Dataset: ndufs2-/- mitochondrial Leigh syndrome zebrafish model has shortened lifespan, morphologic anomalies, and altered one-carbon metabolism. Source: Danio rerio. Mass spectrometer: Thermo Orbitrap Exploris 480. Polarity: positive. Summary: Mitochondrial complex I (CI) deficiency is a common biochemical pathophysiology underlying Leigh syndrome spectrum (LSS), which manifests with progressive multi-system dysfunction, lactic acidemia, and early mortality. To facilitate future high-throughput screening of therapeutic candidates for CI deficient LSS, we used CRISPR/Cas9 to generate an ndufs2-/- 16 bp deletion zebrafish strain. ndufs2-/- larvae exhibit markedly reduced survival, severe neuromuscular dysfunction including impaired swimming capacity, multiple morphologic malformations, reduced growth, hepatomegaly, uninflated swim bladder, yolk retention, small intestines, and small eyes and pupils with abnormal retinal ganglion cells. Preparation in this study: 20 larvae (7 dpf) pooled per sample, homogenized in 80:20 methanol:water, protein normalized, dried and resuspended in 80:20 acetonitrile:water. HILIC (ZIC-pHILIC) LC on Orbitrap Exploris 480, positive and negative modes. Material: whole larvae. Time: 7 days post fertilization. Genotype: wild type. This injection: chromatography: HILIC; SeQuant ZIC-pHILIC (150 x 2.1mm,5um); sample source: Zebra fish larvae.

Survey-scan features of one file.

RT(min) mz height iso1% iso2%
0.89 633.429 9.8e5 - -
0.89 826.539 9.1e5 57 -
0.89 135.081 8.8e5 - -
0.89 874.597 8.2e5 48 -
0.89 528.411 8.0e5 - -
0.89 538.370 7.7e5 - -
0.89 589.403 7.6e5 - -
0.89 502.341 7.5e5 57 -
0.89 657.113 7.1e5 61 -
0.89 655.443 6.9e5 - -
0.89 498.401 6.7e5 - -
0.89 568.381 6.2e5 - -
0.89 691.137 6.2e5 94 -
0.89 750.538 5.9e5 - -
0.89 611.919 5.9e5 - -
0.89 390.322 5.7e5 - -
0.89 618.407 5.6e5 - -
0.89 644.183 5.5e5 - -
0.89 633.094 5.2e5 - -
0.89 604.407 5.2e5 - -
0.89 542.427 5.2e5 - -
0.89 546.368 5.1e5 - -
0.89 716.150 5.0e5 - -
0.89 696.467 5.0e5 - -
0.89 706.478 4.8e5 - -
0.89 616.464 4.7e5 - -
0.89 440.359 4.6e5 - -
0.89 514.396 4.5e5 - -
0.89 604.391 4.2e5 - -
0.89 670.448 4.1e5 - -
0.89 596.403 4.1e5 - -
0.89 295.118 4.1e5 - -
0.89 614.416 3.8e5 114 -
0.89 603.743 3.6e5 - -
0.89 623.091 3.4e5 110 -
0.89 558.422 3.3e5 - -
0.91 84.621 1.3e6 - -
0.91 480.328 7.4e5 - -
0.91 473.320 7.2e5 - -
0.91 553.375 7.0e5 - -
0.91 86.729 6.7e5 - -
0.91 92.734 6.2e5 - -
0.91 608.415 6.1e5 - -
0.91 667.117 6.1e5 96 -
0.91 692.462 6.0e5 - -
0.91 765.508 5.8e5 - -
0.91 625.917 5.6e5 - -
0.91 676.952 5.4e5 - -
0.91 567.390 4.7e5 - -
0.91 658.694 4.2e5 - -
0.91 810.508 4.2e5 - -
0.91 705.811 3.9e5 - -
0.91 454.375 3.7e5 - -
0.91 740.494 3.7e5 - -
0.91 652.776 3.7e5 - -
0.93 451.307 9.9e5 - -
0.93 495.333 8.8e5 - -
0.93 509.349 8.7e5 48 -
0.93 619.413 7.4e5 61 -
0.93 597.401 7.1e5 - -
0.93 735.497 6.9e5 - -
0.93 638.425 6.5e5 - -
0.93 524.354 6.3e5 - -
0.93 436.302 6.0e5 - -
0.93 695.463 6.0e5 - -
0.93 752.501 6.0e5 - -
0.93 487.336 5.9e5 - -
0.93 618.753 5.7e5 - -
0.93 429.294 5.6e5 - -
0.93 575.388 5.5e5 - -
0.93 607.409 5.5e5 - -
0.93 444.299 5.5e5 - -
0.93 720.486 5.4e5 - -
0.93 465.323 5.1e5 - -
0.93 648.434 5.1e5 - -
0.93 736.489 5.0e5 - -
0.93 226.776 4.8e5 - -
0.93 688.461 4.8e5 - -
0.93 396.333 4.7e5 - -
0.93 560.383 4.7e5 - -
0.93 583.386 4.4e5 - -
0.93 730.825 4.2e5 - -
0.93 638.100 4.0e5 - -
0.93 876.613 3.9e5 - -
0.96 794.608 1.5e6 - -
0.96 856.587 1.4e6 46 -
0.96 844.526 1.3e6 47 -
0.96 818.607 1.3e6 - -
0.96 730.539 1.2e6 50 -
0.96 790.540 9.7e5 50 -
0.96 818.571 9.4e5 74 -
0.96 848.618 9.2e5 50 -
0.96 769.558 8.8e5 - -
0.96 722.513 8.7e5 39 -
0.96 582.396 8.6e5 - -
0.96 89.730 7.7e5 - -
0.96 738.508 7.5e5 - -
0.96 626.422 7.5e5 - -
0.96 800.581 7.2e5 51 -
0.96 699.469 7.1e5 - -
